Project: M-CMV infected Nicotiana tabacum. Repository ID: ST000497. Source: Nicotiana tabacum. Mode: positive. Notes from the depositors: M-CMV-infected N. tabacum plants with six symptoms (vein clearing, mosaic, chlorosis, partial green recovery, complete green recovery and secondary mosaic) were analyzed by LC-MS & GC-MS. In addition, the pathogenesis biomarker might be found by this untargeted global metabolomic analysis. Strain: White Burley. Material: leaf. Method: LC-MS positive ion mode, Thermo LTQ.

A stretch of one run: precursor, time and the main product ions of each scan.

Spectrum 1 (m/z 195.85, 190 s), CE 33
strong (>30%): 163.94
medium (5-30%): 163.08 177.11
weak (<5%): 132.98 148.88 167.16 178.10 179.10 181.85

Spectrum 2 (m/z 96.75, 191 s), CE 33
strong (>30%): 95.81 96.97

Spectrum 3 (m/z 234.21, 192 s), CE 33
strong (>30%): 217.08

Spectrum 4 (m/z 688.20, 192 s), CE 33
strong (>30%): 494.23 526.21
medium (5-30%): 656.16

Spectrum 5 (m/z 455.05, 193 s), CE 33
strong (>30%): 239.15

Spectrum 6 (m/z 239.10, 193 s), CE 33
strong (>30%): 163.69 195.07 197.14 220.98
medium (5-30%): 155.31 180.86 188.15 192.16 194.13 226.20

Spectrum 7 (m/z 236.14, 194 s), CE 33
strong (>30%): 218.03
medium (5-30%): 217.34 219.07

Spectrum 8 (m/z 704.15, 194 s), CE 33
strong (>30%): 524.35 686.25
medium (5-30%): 542.31 654.49
weak (<5%): 492.41 525.32 527.46

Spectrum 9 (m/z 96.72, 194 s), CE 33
strong (>30%): 95.79 96.93

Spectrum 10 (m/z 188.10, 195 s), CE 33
strong (>30%): 170.10

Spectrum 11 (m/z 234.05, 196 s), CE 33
strong (>30%): 217.08

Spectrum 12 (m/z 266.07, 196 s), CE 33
strong (>30%): 231.09

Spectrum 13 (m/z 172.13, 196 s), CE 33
strong (>30%): 154.96
medium (5-30%): 154.01
weak (<5%): 88.95 137.14 153.05

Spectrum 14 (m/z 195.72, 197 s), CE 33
strong (>30%): 163.19 163.94
medium (5-30%): 177.10 178.00 181.58
weak (<5%): 149.01 167.16 176.22 179.06 180.17

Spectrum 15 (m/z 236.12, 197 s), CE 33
strong (>30%): 159.08
medium (5-30%): 218.74

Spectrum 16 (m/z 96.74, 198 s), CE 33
strong (>30%): 96.89
weak (<5%): 68.90

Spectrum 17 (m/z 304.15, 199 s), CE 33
strong (>30%): 286.94
medium (5-30%): 199.02 286.06
weak (<5%): 110.98 275.63

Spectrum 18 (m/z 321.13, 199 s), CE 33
strong (>30%): 182.10
medium (5-30%): 302.90
weak (<5%): 163.96 301.90 304.26

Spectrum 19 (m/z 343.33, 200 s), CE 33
strong (>30%): 207.09 281.12
medium (5-30%): 160.02 204.13 206.02 208.15 325.14 326.17
weak (<5%): 205.11 282.29

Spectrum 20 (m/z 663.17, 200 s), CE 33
strong (>30%): 343.30
weak (<5%): 207.06

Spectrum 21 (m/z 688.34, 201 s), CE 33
strong (>30%): 494.37 526.28
medium (5-30%): 656.40
weak (<5%): 329.21 361.23 476.34 508.37 524.30 655.68 670.64

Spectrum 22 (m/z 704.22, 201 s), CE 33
strong (>30%): 524.34 686.19
medium (5-30%): 542.06
weak (<5%): 492.30 540.84 654.52

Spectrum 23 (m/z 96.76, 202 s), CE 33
strong (>30%): 95.89 96.96

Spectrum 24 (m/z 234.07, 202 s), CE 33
strong (>30%): 217.05
weak (<5%): 215.16

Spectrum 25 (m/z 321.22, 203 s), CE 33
strong (>30%): 182.12
medium (5-30%): 303.01
weak (<5%): 163.94

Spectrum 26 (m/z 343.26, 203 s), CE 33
strong (>30%): 204.13 206.12 207.15 281.15 325.12
medium (5-30%): 160.13 205.20 208.10 282.24 326.23

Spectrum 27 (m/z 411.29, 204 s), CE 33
strong (>30%): 353.19
medium (5-30%): 203.10 231.07 233.28 354.23 355.21 393.31
weak (<5%): 213.34 249.32 394.28

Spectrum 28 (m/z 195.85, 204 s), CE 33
strong (>30%): 163.96
medium (5-30%): 163.20 176.97 178.02 181.71
weak (<5%): 150.16 167.19 179.06

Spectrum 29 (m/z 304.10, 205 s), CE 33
strong (>30%): 286.82
medium (5-30%): 198.97 286.20
weak (<5%): 110.88 271.16 272.01 285.33

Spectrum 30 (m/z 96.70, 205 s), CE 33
strong (>30%): 95.86 96.88

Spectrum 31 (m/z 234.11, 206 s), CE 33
strong (>30%): 217.05
weak (<5%): 215.11 216.03

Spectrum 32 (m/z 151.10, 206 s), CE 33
strong (>30%): 123.01
medium (5-30%): 124.03 151.05

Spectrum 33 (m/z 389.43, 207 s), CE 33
strong (>30%): 357.36 371.24
medium (5-30%): 234.06 248.03 266.25 267.21 329.27 339.21 358.34 372.23

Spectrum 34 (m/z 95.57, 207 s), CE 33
strong (>30%): 94.87 95.94

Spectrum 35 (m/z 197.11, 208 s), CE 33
strong (>30%): 135.09 179.11
medium (5-30%): 160.94 163.92
weak (<5%): 106.84 133.13 164.92

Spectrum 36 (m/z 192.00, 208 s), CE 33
strong (>30%): 175.00
weak (<5%): 173.16

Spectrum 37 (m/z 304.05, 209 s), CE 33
strong (>30%): 286.89
medium (5-30%): 199.03 285.19 286.25
weak (<5%): 110.94 271.26 272.26 276.10

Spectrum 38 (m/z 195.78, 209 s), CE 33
strong (>30%): 163.91
medium (5-30%): 163.01 176.99
weak (<5%): 178.01 179.06 181.21 181.90

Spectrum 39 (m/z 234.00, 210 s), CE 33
strong (>30%): 217.12
medium (5-30%): 216.10
weak (<5%): 198.11 215.01

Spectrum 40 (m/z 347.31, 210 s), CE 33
strong (>30%): 185.03 329.18
medium (5-30%): 186.12 310.96 315.08 320.54 328.26 330.22
weak (<5%): 285.31 302.19

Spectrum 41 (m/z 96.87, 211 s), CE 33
strong (>30%): 95.89 96.96

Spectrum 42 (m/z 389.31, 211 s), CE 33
strong (>30%): 313.22 314.25 325.39 371.37 372.35
medium (5-30%): 312.40 326.32 343.31 344.28 370.41

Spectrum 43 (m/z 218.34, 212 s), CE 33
strong (>30%): 200.17
medium (5-30%): 69.96 87.90 101.91 105.90 174.16 201.21
weak (<5%): 155.13 173.10 199.16

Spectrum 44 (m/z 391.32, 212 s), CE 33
strong (>30%): 313.46 314.35 326.31 372.24
medium (5-30%): 148.87 315.39 325.26 327.21 344.33 373.33

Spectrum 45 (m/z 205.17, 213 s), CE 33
strong (>30%): 169.97 186.07 187.13
medium (5-30%): 148.92 169.07 188.14
weak (<5%): 168.41 171.99 173.01 174.01

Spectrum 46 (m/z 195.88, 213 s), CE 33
strong (>30%): 163.93
medium (5-30%): 163.08 181.81
weak (<5%): 167.06 177.19 178.12 179.05

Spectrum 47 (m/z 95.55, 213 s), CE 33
strong (>30%): 94.97 95.86

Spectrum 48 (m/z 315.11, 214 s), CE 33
strong (>30%): 192.12 273.27 287.18 300.15
medium (5-30%): 243.24 255.16 256.07 297.12 298.18 301.14

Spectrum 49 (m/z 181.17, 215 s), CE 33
strong (>30%): 133.00 134.02 135.06
weak (<5%): 132.08 136.08 160.86 161.91 162.86

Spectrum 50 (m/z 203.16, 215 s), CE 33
strong (>30%): 158.94
medium (5-30%): 160.02 184.21 185.09
weak (<5%): 156.13 176.95 186.17 202.87

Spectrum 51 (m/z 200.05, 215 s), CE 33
strong (>30%): 182.08
weak (<5%): 183.08

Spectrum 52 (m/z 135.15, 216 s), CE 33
strong (>30%): 135.07
weak (<5%): 88.98

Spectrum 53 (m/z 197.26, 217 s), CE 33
strong (>30%): 163.04 164.08 165.24 179.00 180.11 181.17
medium (5-30%): 166.20 168.18 178.19 197.11

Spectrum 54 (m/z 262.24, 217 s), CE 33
strong (>30%): 200.24
medium (5-30%): 201.18 244.30
weak (<5%): 245.32

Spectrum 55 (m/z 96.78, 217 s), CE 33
strong (>30%): 96.87
weak (<5%): 68.04 68.92

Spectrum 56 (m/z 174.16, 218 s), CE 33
strong (>30%): 156.10 174.15
medium (5-30%): 61.92 70.97 157.12
weak (<5%): 56.89 57.94 118.96 133.08 155.18

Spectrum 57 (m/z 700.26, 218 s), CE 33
strong (>30%): 538.28
medium (5-30%): 506.37
weak (<5%): 373.22 536.40 668.15

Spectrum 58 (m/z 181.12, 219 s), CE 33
strong (>30%): 132.98 134.00
medium (5-30%): 132.21 135.02
weak (<5%): 136.01 160.89 162.00 163.10

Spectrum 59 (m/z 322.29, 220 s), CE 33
strong (>30%): 305.26

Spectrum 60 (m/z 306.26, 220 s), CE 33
strong (>30%): 244.30
medium (5-30%): 245.34
weak (<5%): 146.19 155.03 217.14 287.03 288.01

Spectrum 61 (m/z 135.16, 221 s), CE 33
strong (>30%): 88.92 135.02
weak (<5%): 87.97 90.93 101.89 103.03 106.93 115.88 116.92

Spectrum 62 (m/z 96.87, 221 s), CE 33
strong (>30%): 96.96
weak (<5%): 68.98

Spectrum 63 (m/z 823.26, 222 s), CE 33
strong (>30%): 643.52 661.22
medium (5-30%): 629.42 805.33
weak (<5%): 325.38 357.26 508.29 585.51 659.24 791.41

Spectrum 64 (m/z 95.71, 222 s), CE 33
strong (>30%): 94.91 95.90

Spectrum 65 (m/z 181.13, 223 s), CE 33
strong (>30%): 133.07 134.06
medium (5-30%): 132.10 135.03 162.96
weak (<5%): 136.00 148.96 160.95 161.98 164.09

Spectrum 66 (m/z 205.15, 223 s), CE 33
strong (>30%): 186.09 187.05
medium (5-30%): 149.11 168.96 170.02 188.07
weak (<5%): 159.15 171.87 172.88 174.01

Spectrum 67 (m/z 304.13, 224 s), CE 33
strong (>30%): 286.41 287.02
medium (5-30%): 199.10 200.25 285.25
weak (<5%): 111.04 218.13 257.12 258.23 271.17

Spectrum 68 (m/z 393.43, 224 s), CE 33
strong (>30%): 148.99 149.98 185.14 203.00 231.17 273.17 303.30 333.45
medium (5-30%): 280.20 374.59

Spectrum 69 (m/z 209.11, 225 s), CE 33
strong (>30%): 190.92
medium (5-30%): 133.00
weak (<5%): 133.94 148.97 163.09 165.10 173.13 175.88 179.96 191.99

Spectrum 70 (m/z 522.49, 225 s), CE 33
strong (>30%): 329.35 504.49
medium (5-30%): 192.13 193.16 227.14 328.58 330.30 331.31 503.42 505.55

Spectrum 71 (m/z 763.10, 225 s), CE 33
strong (>30%): 393.33

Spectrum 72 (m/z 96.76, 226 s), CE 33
strong (>30%): 95.81 96.85

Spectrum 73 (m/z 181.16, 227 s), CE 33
strong (>30%): 133.07 134.04
medium (5-30%): 132.06 135.05 162.94
weak (<5%): 136.10 148.91 160.77 161.97 163.94

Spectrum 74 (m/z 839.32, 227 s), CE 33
strong (>30%): 659.53 821.38
medium (5-30%): 554.31 658.82 675.32 677.28 789.42 802.44 819.41 820.59

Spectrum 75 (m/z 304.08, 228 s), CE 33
strong (>30%): 286.88
medium (5-30%): 199.12 285.95
weak (<5%): 110.96 267.26 271.10 272.06 285.13

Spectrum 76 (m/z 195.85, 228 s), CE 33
strong (>30%): 163.96
medium (5-30%): 163.12 177.07 178.06
weak (<5%): 134.00 135.11 149.01 179.08 181.13 181.82

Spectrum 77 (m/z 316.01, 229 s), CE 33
strong (>30%): 299.00
weak (<5%): 164.91 212.13 269.18 270.57 271.33 272.22 282.99 287.57 297.17

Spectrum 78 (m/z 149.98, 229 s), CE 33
strong (>30%): 150.06
medium (5-30%): 131.08 131.99
weak (<5%): 121.02 122.07 123.02 130.00 132.97 147.94

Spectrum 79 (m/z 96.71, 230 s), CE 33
strong (>30%): 95.85 96.89

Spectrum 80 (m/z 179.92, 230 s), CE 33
strong (>30%): 163.06
medium (5-30%): 132.02 132.98 134.01
weak (<5%): 147.95 151.04 161.03

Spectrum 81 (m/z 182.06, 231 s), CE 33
strong (>30%): 133.01 134.02 135.06
medium (5-30%): 149.89 163.06 164.10
weak (<5%): 136.01 148.97 162.01 167.95

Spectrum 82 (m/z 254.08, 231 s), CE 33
strong (>30%): 237.05
weak (<5%): 148.96 235.17

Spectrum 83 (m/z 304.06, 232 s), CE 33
strong (>30%): 286.82
medium (5-30%): 198.98 285.22
weak (<5%): 111.00 271.12 276.05

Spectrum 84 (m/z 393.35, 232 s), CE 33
strong (>30%): 149.09 150.08 201.05 203.24 231.15 374.42 375.40
medium (5-30%): 185.09 280.20 333.30

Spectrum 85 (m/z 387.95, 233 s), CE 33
strong (>30%): 191.16 370.40
medium (5-30%): 324.40 341.30 342.29 352.96 355.24 369.30 371.21
weak (<5%): 312.31

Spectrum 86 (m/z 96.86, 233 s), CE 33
strong (>30%): 95.95 96.96

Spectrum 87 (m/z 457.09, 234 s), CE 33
strong (>30%): 191.19 439.18
medium (5-30%): 133.01 209.05 403.39 421.20
weak (<5%): 137.11 173.16 377.27 420.51

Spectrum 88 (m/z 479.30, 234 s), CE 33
strong (>30%): 435.40
medium (5-30%): 289.10 393.41 436.39
weak (<5%): 231.32 271.15 375.36 394.45 417.20 460.48

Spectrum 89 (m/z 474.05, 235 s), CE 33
strong (>30%): 328.27 427.16
medium (5-30%): 280.36 297.14 311.25 343.15 345.27 411.48 455.05 457.45

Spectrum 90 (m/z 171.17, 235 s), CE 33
strong (>30%): 88.95
medium (5-30%): 71.82
weak (<5%): 90.10 141.85 151.98 152.98

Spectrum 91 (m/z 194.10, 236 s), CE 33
strong (>30%): 166.08
medium (5-30%): 165.15 167.13
weak (<5%): 137.98 162.10

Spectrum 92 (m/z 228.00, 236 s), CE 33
strong (>30%): 211.08
medium (5-30%): 209.06 210.46
weak (<5%): 158.89 191.24 193.21 195.05 199.06 200.07

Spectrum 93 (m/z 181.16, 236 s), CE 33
strong (>30%): 133.01 133.94
medium (5-30%): 132.27 135.08 148.98 163.09
weak (<5%): 136.11 160.95 162.03 164.11

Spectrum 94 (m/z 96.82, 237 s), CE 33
strong (>30%): 95.98 96.88

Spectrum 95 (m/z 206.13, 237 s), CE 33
strong (>30%): 188.97
medium (5-30%): 187.14
weak (<5%): 169.99 171.05

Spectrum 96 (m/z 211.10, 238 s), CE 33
strong (>30%): 149.00 177.99 192.38 193.08
medium (5-30%): 150.16 165.06 175.06 179.16 194.04 211.12

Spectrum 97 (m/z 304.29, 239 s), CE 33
strong (>30%): 134.96 286.40 287.04
medium (5-30%): 133.97 136.01 199.20 285.18
weak (<5%): 257.19 272.18 273.39

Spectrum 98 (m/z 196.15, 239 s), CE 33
strong (>30%): 149.97 163.93
medium (5-30%): 163.18
weak (<5%): 148.95 151.13 177.13 178.08 179.07 181.68

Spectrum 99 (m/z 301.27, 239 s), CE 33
strong (>30%): 132.99 133.96
medium (5-30%): 270.13 271.26
weak (<5%): 134.94

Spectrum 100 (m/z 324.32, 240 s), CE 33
strong (>30%): 190.20 294.22
medium (5-30%): 171.91 191.17 293.43 295.26
weak (<5%): 189.14 297.12 306.13 307.19
